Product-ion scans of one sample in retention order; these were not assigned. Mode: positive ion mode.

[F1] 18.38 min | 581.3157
581.314, 100
384.071, 26
314.193, 23
506.333, 23
436.862, 21
488.567, 21
480.936, 20
523.302, 18
410.849, 18
467.126, 18

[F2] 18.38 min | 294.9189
269.923, 100
233.895, 59
234.956, 58
293.135, 56
229.070, 52
176.904, 43
260.919, 39
278.905, 39
200.946, 37
225.082, 37

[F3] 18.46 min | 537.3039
479.281, 100
400.385, 72
511.015, 72
276.090, 61
289.924, 60
426.834, 60
482.892, 59
428.824, 55
290.921, 52
321.211, 52

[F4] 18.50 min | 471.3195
275.079, 100
257.070, 95
191.123, 39
203.128, 39
161.061, 38
300.119, 36
340.982, 36
366.130, 36
152.964, 35
154.062, 34

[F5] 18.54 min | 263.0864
263.087, 100
177.011, 19
244.933, 15
90.121, 11
171.060, 11
180.944, 11
145.145, 11
160.010, 11
198.958, 10
115.014, 10

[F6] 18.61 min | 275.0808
275.079, 100
234.952, 69
198.931, 64
257.067, 34
170.997, 33
216.936, 32
187.088, 26
253.001, 23
152.850, 22
234.995, 22

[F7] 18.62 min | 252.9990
234.949, 100
198.930, 63
216.937, 54
218.947, 33
200.121, 21
194.920, 20
147.118, 20
175.113, 20
161.063, 19
92.059, 19

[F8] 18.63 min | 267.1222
267.122, 100
134.943, 18
156.978, 18
161.030, 18
265.022, 18
192.986, 17
258.086, 16
171.001, 16
253.934, 15
118.080, 14

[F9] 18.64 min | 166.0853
124.971, 100
125.987, 81
144.989, 55
163.963, 53
97.957, 52
142.987, 52
145.953, 50
59.963, 48
116.955, 46
143.999, 45

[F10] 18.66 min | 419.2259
419.223, 100
347.204, 82
402.202, 54
375.184, 51
364.853, 50
123.082, 49
369.016, 49
380.933, 49
253.003, 46
322.063, 44

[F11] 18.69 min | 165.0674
142.984, 100
147.049, 49
116.963, 35
133.982, 32
162.016, 32
157.011, 32
120.945, 30
128.048, 29
106.965, 27
150.988, 26

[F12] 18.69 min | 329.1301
243.054, 100
199.066, 88
327.183, 74
241.115, 70
289.965, 70
329.130, 68
234.051, 65
310.921, 58
261.066, 57
287.916, 56

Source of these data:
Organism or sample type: Mus musculus
Acquired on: maXis
Material: serum
Data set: Autism MIA mouse model 20140808
